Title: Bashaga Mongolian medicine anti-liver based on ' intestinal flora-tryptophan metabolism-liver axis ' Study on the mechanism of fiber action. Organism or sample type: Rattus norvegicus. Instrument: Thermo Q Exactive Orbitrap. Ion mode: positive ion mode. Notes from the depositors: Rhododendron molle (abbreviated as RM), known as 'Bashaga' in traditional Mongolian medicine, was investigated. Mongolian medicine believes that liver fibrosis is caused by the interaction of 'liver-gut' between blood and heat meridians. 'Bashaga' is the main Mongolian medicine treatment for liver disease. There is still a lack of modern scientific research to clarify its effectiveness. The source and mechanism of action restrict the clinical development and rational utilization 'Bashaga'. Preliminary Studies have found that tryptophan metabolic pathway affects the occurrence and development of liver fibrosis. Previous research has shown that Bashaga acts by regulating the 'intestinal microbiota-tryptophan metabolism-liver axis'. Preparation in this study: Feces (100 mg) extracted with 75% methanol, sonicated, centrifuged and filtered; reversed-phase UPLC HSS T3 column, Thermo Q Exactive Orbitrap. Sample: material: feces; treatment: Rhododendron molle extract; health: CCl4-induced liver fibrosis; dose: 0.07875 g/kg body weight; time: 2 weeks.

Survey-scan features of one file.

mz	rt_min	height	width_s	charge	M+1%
463.343	9.58	2.2e6	11	2	48
433.368	9.58	2.1e6	9	-	-
465.821	9.58	1.2e6	9	-	-
347.219	9.58	1.0e6	9	-	-
429.282	9.58	1.0e6	9	-	-
456.380	9.58	8.9e5	11	-	-
454.829	9.58	7.3e5	6	-	-
473.326	9.58	3.4e5	13	-	-
345.706	9.58	2.3e5	28	-	-
343.222	9.61	2.2e6	11	-	-
359.294	9.61	1.9e6	9	-	-
235.242	9.61	1.6e6	9	-	-
141.127	9.61	1.5e6	6	-	-
478.362	9.61	1.5e6	11	-	-
179.143	9.61	1.1e6	15	-	-
111.117	9.61	1.0e6	9	-	-
193.159	9.61	1.0e6	11	-	-
161.132	9.61	1.0e6	11	-	-
147.117	9.61	9.5e5	11	-	-
437.231	9.61	9.1e5	13	-	-
165.128	9.61	9.1e5	9	-	-
123.117	9.61	9.0e5	11	-	-
185.154	9.61	8.6e5	11	-	-
125.133	9.61	8.2e5	13	-	-
211.169	9.61	7.3e5	9	-	-
550.387	9.61	5.7e5	11	-	-
183.138	9.61	5.5e5	6	-	-
151.112	9.61	5.3e5	11	-	-
457.367	9.61	5.2e5	19	-	-
171.138	9.61	5.1e5	9	-	-
179.179	9.61	5.0e5	9	-	-
322.274	9.61	3.4e5	15	-	-
418.269	9.61	2.6e5	15	-	-
289.216	9.61	2.2e5	26	-	-
316.183	9.61	2.1e5	32	-	-
399.326	9.65	2.0e6	21	-	-
441.329	9.65	1.9e6	9	2	48
394.204	9.65	1.7e6	13	-	-
453.336	9.65	1.7e6	9	1	30
490.361	9.65	1.1e6	11	-	-
443.807	9.65	1.0e6	9	2	42
864.625	9.65	8.4e5	9	-	-
432.816	9.65	8.3e5	9	-	-
363.289	9.65	8.1e5	11	-	-
435.207	9.65	6.5e5	15	-	-
169.122	9.65	5.0e5	15	-	-
646.278	9.65	4.0e5	13	-	-
519.405	9.65	3.4e5	62	-	-
451.303	9.65	3.2e5	28	-	-
564.496	9.65	2.0e5	21	-	-
265.216	9.65	1.8e5	17	-	-
439.342	9.65	1.8e5	11	-	-
380.301	9.68	2.2e6	9	-	-
273.221	9.68	1.9e6	21	1	20
820.598	9.68	1.6e6	11	1	42
344.316	9.68	1.3e6	9	-	-
291.232	9.68	1.1e6	19	1	21
417.336	9.68	9.6e5	11	1	29
323.222	9.68	9.6e5	9	-	-
255.211	9.68	9.5e5	26	-	-
421.794	9.68	6.8e5	11	2	40
419.315	9.68	6.7e5	19	-	-
383.367	9.68	3.9e5	34	-	-
291.195	9.68	2.3e5	15	-	-
597.413	9.68	1.7e5	9	-	-
497.338	9.72	1.2e6	13	-	-
475.356	9.72	1.0e6	13	-	-
355.282	9.72	7.6e5	13	-	-
781.527	9.72	5.9e5	9	-	-
324.253	9.72	5.2e5	15	-	-
471.309	9.72	4.8e5	11	-	-
467.314	9.72	3.8e5	19	-	-
825.554	9.72	3.1e5	13	-	-
570.832	9.72	2.8e5	19	-	-
521.386	9.72	2.1e5	26	-	-
399.359	9.72	1.5e5	11	-	-
776.572	9.75	2.3e6	13	1	40
200.228	9.75	7.9e5	26	-	-
501.339	9.75	3.9e5	13	-	-
595.397	9.75	3.8e5	9	-	-
221.154	9.75	2.1e5	15	-	-
172.170	9.75	1.6e5	24	-	-
420.310	9.79	1.7e6	6	-	-
497.360	9.79	1.6e6	24	1	40
488.311	9.79	1.1e6	9	-	-
383.331	9.79	1.1e6	15	1	32
405.351	9.79	1.1e6	11	1	32
336.274	9.79	1.0e6	11	-	-
217.195	9.79	8.5e5	9	-	-
737.501	9.79	8.1e5	9	-	-
341.230	9.79	8.1e5	11	-	-
403.357	9.79	7.0e5	9	-	-
542.514	9.79	7.0e5	30	1	37
319.248	9.79	6.4e5	6	-	-
247.206	9.79	6.4e5	13	-	-
775.438	9.79	6.3e5	26	1	59
233.190	9.79	5.9e5	9	-	-
221.190	9.79	5.5e5	24	-	-
661.465	9.79	5.1e5	13	-	-
358.295	9.79	4.8e5	43	-	-
229.195	9.79	4.0e5	54	-	-
130.154	9.79	3.9e5	19	-	-
365.320	9.79	3.0e5	11	-	-
326.378	9.79	2.5e5	56	-	-
261.221	9.79	2.3e5	15	-	-
333.279	9.79	2.0e5	26	-	-
268.263	9.79	1.7e5	17	-	-
388.222	9.83	1.7e6	19	2	45
525.340	9.83	1.7e6	43	1	35
373.310	9.83	1.5e6	19	-	-
340.284	9.83	1.5e6	19	-	-
406.332	9.83	1.2e6	6	-	-
501.355	9.83	1.1e6	9	-	-
693.473	9.83	7.8e5	6	-	-
461.362	9.83	5.0e5	13	-	-
425.214	9.83	4.6e5	9	-	-
328.284	9.83	3.4e5	17	-	-
370.404	9.83	3.1e5	43	-	-
554.514	9.83	2.3e5	9	-	-
152.995	9.83	1.9e5	13	-	-
649.449	9.86	1.4e6	6	-	-
397.310	9.86	1.1e6	11	-	-
510.355	9.86	9.2e5	9	-	-
397.343	9.86	8.0e5	13	-	-
481.329	9.86	7.6e5	13	-	-
616.339	9.86	7.3e5	6	-	-
504.377	9.86	6.6e5	9	-	-
702.499	9.86	6.6e5	9	-	-
627.466	9.86	3.6e5	9	-	-
658.400	9.86	2.2e5	21	-	-
504.306	9.90	2.3e5	11	-	-
269.284	9.93	1.8e6	9	-	-
307.263	9.93	1.3e6	13	-	-
605.422	9.93	1.2e6	9	-	-
280.263	9.93	1.2e6	13	-	-
423.289	9.93	1.1e6	9	-	-
658.473	9.93	9.9e5	9	-	-
403.283	9.93	3.6e5	19	-	-
339.289	9.93	2.2e5	28	-	-
369.315	9.97	1.2e6	9	-	-
418.340	9.97	3.4e5	17	-	-
367.336	9.97	3.3e5	88	-	-
363.251	9.97	2.6e5	17	-	-
314.269	10.01	1.4e6	11	-	-
517.371	10.01	1.3e6	11	1	30
389.305	10.01	1.0e6	6	-	-
393.351	10.01	9.7e5	11	-	-
359.305	10.01	8.2e5	11	-	-
387.289	10.01	6.5e5	9	-	-
578.420	10.01	6.4e5	9	-	-
572.368	10.01	6.2e5	15	-	-
495.389	10.01	4.8e5	9	-	-
426.274	10.01	4.5e5	9	-	-
353.267	10.01	3.5e5	17	-	-
615.450	10.01	3.4e5	9	-	-
299.273	10.01	2.7e5	19	-	-
591.366	10.04	2.2e6	9	1	40
425.341	10.04	2.1e6	11	-	-
569.383	10.04	1.9e6	9	-	-
441.297	10.04	1.9e6	9	1	36
461.288	10.04	1.5e6	32	2	51
419.352	10.04	1.4e6	24	1	27
401.342	10.04	1.3e6	11	-	-
446.326	10.04	1.3e6	15	1	30
451.363	10.04	8.4e5	13	-	-
495.308	10.04	8.2e5	9	-	-
129.055	10.04	6.7e5	169	-	-
570.421	10.08	2.5e6	9	-	-
407.337	10.08	2.0e6	6	-	-
303.232	10.08	1.6e6	9	-	-
439.321	10.08	1.2e6	9	-	-
374.272	10.08	1.1e6	6	-	-
833.479	10.08	8.1e5	17	1	54
371.295	10.08	7.8e5	9	-	-
413.305	10.08	7.2e5	13	-	-
483.345	10.08	6.4e5	6	-	-
411.287	10.08	5.7e5	8	-	-
621.470	10.08	4.7e5	8	-	-
693.493	10.08	3.7e5	15	-	-
151.097	10.08	3.6e5	8	-	-
147.065	10.08	3.4e5	116	-	-
174.957	10.08	3.0e5	116	-	-
482.405	10.08	2.7e5	8	-	-
397.271	10.08	2.5e5	39	-	-
336.311	10.11	1.4e6	8	-	-
297.241	10.11	1.3e6	11	-	-
130.154	10.11	5.0e5	32	-	-
147.121	10.11	2.9e5	26	-	-
499.340	10.11	2.9e5	24	-	-
364.233	10.11	2.6e5	36	-	-
421.310	10.15	1.3e6	9	-	-
455.314	10.15	1.1e6	17	1	24
259.190	10.15	8.2e5	146	-	-
319.263	10.15	2.8e5	11	-	-
305.247	10.15	2.8e5	39	-	-
627.422	10.15	2.4e5	26	-	-
547.272	10.15	2.0e5	26	-	-
495.345	10.18	1.1e6	19	-	-
663.480	10.18	8.5e5	13	1	42
556.530	10.18	2.4e5	15	-	-
412.233	10.18	2.3e5	30	-	-
287.269	10.18	2.0e5	19	-	-
484.411	10.22	2.0e6	9	-	-
421.347	10.22	2.0e6	9	-	-
441.337	10.22	1.9e6	11	1	41
285.242	10.22	1.8e6	9	-	-
393.347	10.22	1.5e6	9	1	34
326.269	10.22	1.4e6	11	-	-
423.289	10.22	1.3e6	6	-	-
335.151	10.22	1.2e6	9	-	-
307.225	10.22	1.1e6	11	-	-
471.346	10.22	1.1e6	9	-	-
487.324	10.22	1.1e6	9	-	-
358.331	10.22	1.1e6	13	-	-
423.326	10.22	1.0e6	9	-	-
463.279	10.22	9.5e5	15	-	-
112.519	10.22	8.7e5	79	-	-
110.522	10.22	8.6e5	13	-	-
352.321	10.22	7.7e5	15	-	-
308.258	10.22	6.4e5	13	-	-
395.331	10.22	4.6e5	41	-	-
500.343	10.22	3.3e5	36	-	-
243.211	10.22	2.9e5	51	-	-
399.359	10.22	2.3e5	24	-	-
425.342	10.26	2.4e6	11	1	35
633.470	10.26	1.8e6	13	1	28
342.300	10.26	1.7e6	11	-	-
193.159	10.26	3.3e5	17	-	-
267.268	10.29	2.0e6	8	1	25
340.284	10.29	1.5e6	13	-	-
285.279	10.29	1.4e6	8	1	18
443.298	10.29	1.4e6	8	-	-
412.288	10.29	9.9e5	8	-	-
286.906	10.29	2.8e5	41	-	-
442.462	10.33	1.5e6	17	1	28
427.303	10.33	1.2e6	11	-	-
374.303	10.33	5.9e5	13	-	-
387.310	10.33	5.2e5	17	-	-
395.367	10.33	3.7e5	34	-	-
151.112	10.33	3.3e5	19	-	-
101.509	10.33	2.6e5	23	-	-
696.576	10.33	2.6e5	34	-	-
399.272	10.36	2.4e6	11	-	-
457.368	10.36	2.4e6	11	-	-
443.314	10.36	2.3e6	9	-	-
441.299	10.36	2.0e6	9	-	-
328.284	10.36	1.6e6	6	-	-
553.408	10.36	1.4e6	26	1	31
109.023	10.36	1.4e6	38	-	-
445.120	10.36	1.3e6	9	-	-
223.988	10.36	1.3e6	75	-	-
490.309	10.36	1.2e6	23	2	73
109.522	10.36	1.2e6	23	-	-
191.107	10.36	9.4e5	9	-	-
165.983	10.36	9.3e5	75	-	-
425.305	10.36	9.3e5	9	-	-
397.383	10.36	9.1e5	53	1	33
142.987	10.36	5.7e5	58	-	-
110.519	10.36	5.2e5	30	-	-
182.018	10.36	4.8e5	58	-	-
188.979	10.36	3.3e5	47	-	-
316.284	10.36	3.3e5	30	-	-
241.180	10.36	3.0e5	56	-	-
367.282	10.40	2.4e6	6	-	-
112.520	10.40	1.9e6	39	-	-
367.189	10.40	1.6e6	9	-	-
508.377	10.40	1.2e6	15	1	37
479.277	10.40	1.2e6	9	-	-
702.213	10.40	1.1e6	17	1	59
328.321	10.40	1.1e6	17	-	-
573.451	10.40	1.1e6	58	1	38
121.024	10.40	6.6e5	49	-	-
360.227	10.40	4.9e5	101	-	-
555.440	10.40	4.2e5	38	-	-
155.992	10.40	3.4e5	30	-	-
268.263	10.40	3.1e5	28	-	-
207.174	10.40	2.9e5	17	-	-
517.350	10.40	2.7e5	21	-	-
243.120	10.40	2.6e5	32	-	-
453.334	10.43	2.3e6	9	1	32
482.395	10.43	2.2e6	6	-	-
143.981	10.43	1.9e6	51	-	-
111.519	10.43	1.5e6	49	-	-
397.346	10.43	1.3e6	9	-	-
329.268	10.43	1.1e6	9	-	-
562.567	10.43	8.4e5	15	-	-
142.984	10.43	6.7e5	43	-	-
365.268	10.43	6.7e5	13	-	-
142.991	10.43	5.5e5	54	-	-
891.521	10.43	5.5e5	26	-	-
117.960	10.43	4.2e5	38	-	-
484.275	10.43	4.2e5	62	-	-
371.327	10.43	4.2e5	26	-	-
772.614	10.43	3.9e5	13	-	-
111.985	10.43	3.9e5	30	-	-
689.400	10.43	3.8e5	21	-	-
311.294	10.43	3.6e5	11	-	-
632.457	10.43	3.3e5	69	-	-
203.971	10.43	3.2e5	45	-	-
532.411	10.43	3.0e5	49	-	-
396.456	10.43	2.7e5	17	-	-
409.271	10.43	2.6e5	13	-	-
333.279	10.43	2.1e5	21	-	-
355.245	10.47	1.8e6	9	-	-
380.316	10.47	1.8e6	9	-	-
158.986	10.47	1.1e6	43	-	-
115.964	10.47	9.1e5	43	-	-
273.258	10.47	6.1e5	13	-	-
140.985	10.47	5.6e5	53	-	-
182.022	10.47	5.1e5	68	-	-
133.530	10.47	4.9e5	45	-	-
133.033	10.47	4.1e5	34	-	-
331.207	10.47	4.0e5	103	-	-
354.409	10.47	4.0e5	62	-	-
118.087	10.47	3.0e5	19	-	-
282.910	10.47	2.7e5	15	-	-
570.457	10.47	2.6e5	21	-	-
100.510	10.50	1.6e6	51	-	-
114.017	10.50	7.5e5	49	-	-
284.911	10.50	7.1e5	62	-	-
165.991	10.50	6.1e5	45	-	-
108.518	10.50	4.8e5	79	-	-
368.316	10.50	4.3e5	13	-	-
518.393	10.50	3.8e5	15	-	-
214.253	10.50	3.5e5	41	-	-
120.026	10.54	1.7e6	51	-	-
209.013	10.54	1.4e6	51	-	-
465.334	10.54	1.4e6	11	-	-
294.279	10.54	1.2e6	15	-	-
336.290	10.54	1.1e6	15	-	-
329.247	10.54	1.1e6	9	-	-
339.199	10.54	8.0e5	11	-	-
201.976	10.54	6.3e5	69	-	-
361.180	10.54	6.0e5	9	-	-
437.303	10.54	5.8e5	9	-	-
185.989	10.54	4.4e5	39	-	-
344.316	10.54	4.0e5	15	-	-
178.991	10.54	4.0e5	77	-	-
552.499	10.54	3.4e5	9	-	-
427.357	10.57	2.0e6	9	1	32
425.341	10.57	1.5e6	13	1	25
471.345	10.57	1.2e6	9	-	-
132.035	10.57	1.2e6	58	-	-
431.352	10.57	9.1e5	24	1	44
145.981	10.57	4.5e5	39	-	-
728.587	10.57	4.1e5	17	-	-
572.395	10.57	3.6e5	9	-	-
172.170	10.57	2.8e5	34	-	-
390.300	10.61	2.4e6	9	-	-
413.326	10.61	1.1e6	13	-	-
354.300	10.61	1.1e6	9	-	-
303.232	10.61	9.5e5	6	-	-
483.371	10.61	6.0e5	15	-	-
600.358	10.61	5.3e5	77	-	-
381.316	10.61	5.1e5	47	-	-
185.008	10.61	4.3e5	49	-	-
153.993	10.61	4.3e5	43	-	-
257.226	10.61	3.9e5	60	-	-
677.461	10.61	3.8e5	24	-	-
324.202	10.61	2.9e5	19	-	-
130.166	10.61	2.6e5	41	-	-
103.956	10.61	2.5e5	13	-	-
397.347	10.65	2.5e6	9	1	19
314.305	10.65	2.3e6	9	-	-
163.991	10.65	1.4e6	30	-	-
372.347	10.65	1.2e6	15	-	-
138.995	10.65	1.1e6	53	-	-
196.017	10.65	1.0e6	34	-	-
179.986	10.65	1.0e6	15	-	-
226.012	10.65	9.1e5	58	-	-
152.995	10.65	8.5e5	34	-	-
378.334	10.65	7.0e5	11	-	-
128.951	10.65	5.7e5	26	-	-
153.011	10.65	5.3e5	54	-	-
100.957	10.65	5.2e5	49	-	-
208.021	10.65	3.7e5	45	-	-
221.012	10.65	3.3e5	15	-	-
139.982	10.65	2.8e5	15	-	-
589.446	10.65	2.8e5	202	-	-
426.313	10.68	2.4e6	6	1	29
409.310	10.68	2.2e6	9	1	35
463.282	10.68	1.0e6	15	-	-
191.107	10.68	7.8e5	9	-	-
684.562	10.68	4.3e5	13	-	-
655.450	10.68	4.3e5	26	2	70
635.914	10.68	3.6e5	19	-	-
130.533	10.68	3.4e5	17	-	-
143.959	10.68	3.2e5	34	-	-
512.379	10.68	3.0e5	15	-	-
630.442	10.68	2.8e5	11	-	-
186.981	10.72	2.1e6	58	-	-
589.410	10.72	2.0e6	24	2	73
611.425	10.72	1.7e6	26	2	60
140.996	10.72	1.1e6	60	-	-
591.888	10.72	9.1e5	24	2	91
633.436	10.72	9.0e5	19	2	59
613.901	10.72	7.0e5	32	2	76
497.324	10.72	6.9e5	11	1	51
141.959	10.72	6.2e5	71	-	-
469.293	10.72	6.0e5	26	-	-
